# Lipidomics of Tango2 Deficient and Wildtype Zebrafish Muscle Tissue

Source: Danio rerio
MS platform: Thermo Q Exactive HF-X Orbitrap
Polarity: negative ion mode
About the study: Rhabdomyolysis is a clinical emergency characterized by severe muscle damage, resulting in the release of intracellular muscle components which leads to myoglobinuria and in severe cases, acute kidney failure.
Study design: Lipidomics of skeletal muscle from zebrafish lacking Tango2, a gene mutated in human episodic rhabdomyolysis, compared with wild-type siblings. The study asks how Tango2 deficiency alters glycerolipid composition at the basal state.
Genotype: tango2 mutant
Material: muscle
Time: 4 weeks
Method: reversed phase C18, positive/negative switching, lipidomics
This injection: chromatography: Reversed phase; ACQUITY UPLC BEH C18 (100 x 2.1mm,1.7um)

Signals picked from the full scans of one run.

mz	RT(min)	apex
669.461	6.25	7.0e5
879.508	6.25	5.3e5
470.104	6.29	1.8e6
468.107	6.29	1.6e6
854.510	6.29	1.4e6
910.462	6.29	1.0e6
946.606	6.29	8.9e5
492.110	6.29	8.0e5
871.580	6.29	6.4e5
472.101	6.29	5.6e5
846.083	6.29	5.0e5
332.997	6.29	4.1e5
219.846	6.32	2.7e6
837.519	6.32	2.7e6
1566.086	6.32	2.6e6
1588.066	6.32	2.6e6
1562.051	6.32	2.0e6
257.820	6.32	1.7e6
1540.070	6.32	1.7e6
827.492	6.32	1.6e6
821.547	6.32	9.4e5
259.816	6.32	8.9e5
768.521	6.32	8.2e5
1572.096	6.32	7.7e5
1584.121	6.32	7.0e5
781.506	6.32	6.3e5
560.042	6.32	6.1e5
223.839	6.32	4.5e5
405.016	6.32	4.2e5
948.606	6.32	3.8e5
866.595	6.34	2.0e6
218.877	6.34	2.0e6
1008.623	6.34	1.2e6
1605.048	6.34	6.9e5
912.601	6.34	6.4e5
301.674	6.34	4.8e5
978.448	6.34	3.6e5
471.025	6.34	3.1e5
482.167	6.36	5.2e6
518.144	6.36	2.8e6
522.139	6.36	7.3e5
437.401	6.36	5.8e5
931.525	6.36	5.6e5
367.035	6.36	4.0e5
409.138	6.38	3.1e6
1614.081	6.38	2.4e6
1592.099	6.38	2.1e6
221.843	6.38	1.8e6
880.526	6.38	1.2e6
855.510	6.38	9.8e5
201.802	6.38	9.7e5
1598.110	6.38	8.8e5
508.342	6.38	7.9e5
1465.976	6.38	6.9e5
1609.128	6.38	6.1e5
920.416	6.38	5.1e5
1007.263	6.38	5.0e5
480.171	6.38	4.2e5
266.987	6.38	4.2e5
440.997	6.38	3.4e5
861.057	6.38	3.2e5
863.534	6.41	3.6e6
863.577	6.41	2.9e6
853.507	6.41	1.8e6
847.564	6.41	1.2e6
936.477	6.41	1.1e6
1630.058	6.41	6.8e5
486.161	6.41	4.9e5
501.016	6.41	3.9e5
940.473	6.41	3.3e5
255.823	6.43	1.7e6
508.183	6.43	6.3e5
206.973	6.43	3.1e5
599.051	6.43	2.8e5
430.091	6.45	2.5e6
510.180	6.45	6.2e5
435.153	6.45	6.0e5
337.206	6.45	4.0e5
216.989	6.45	3.1e5
434.085	6.48	6.3e5
255.233	6.48	5.0e5
269.249	6.48	3.9e5
736.589	6.48	3.8e5
494.107	6.50	7.5e5
495.316	6.50	4.4e5
218.883	6.50	3.5e5
551.470	6.50	2.8e5
491.321	6.52	1.4e6
577.376	6.52	1.4e6
507.370	6.52	9.7e5
862.547	6.52	4.0e5
387.025	6.52	3.8e5
821.564	6.54	3.4e6
668.213	6.54	1.7e6
672.209	6.54	4.7e5
861.622	6.54	3.4e5
996.621	6.54	3.3e5
900.577	6.54	2.6e5
862.609	6.56	1.4e6
858.553	6.56	1.1e6
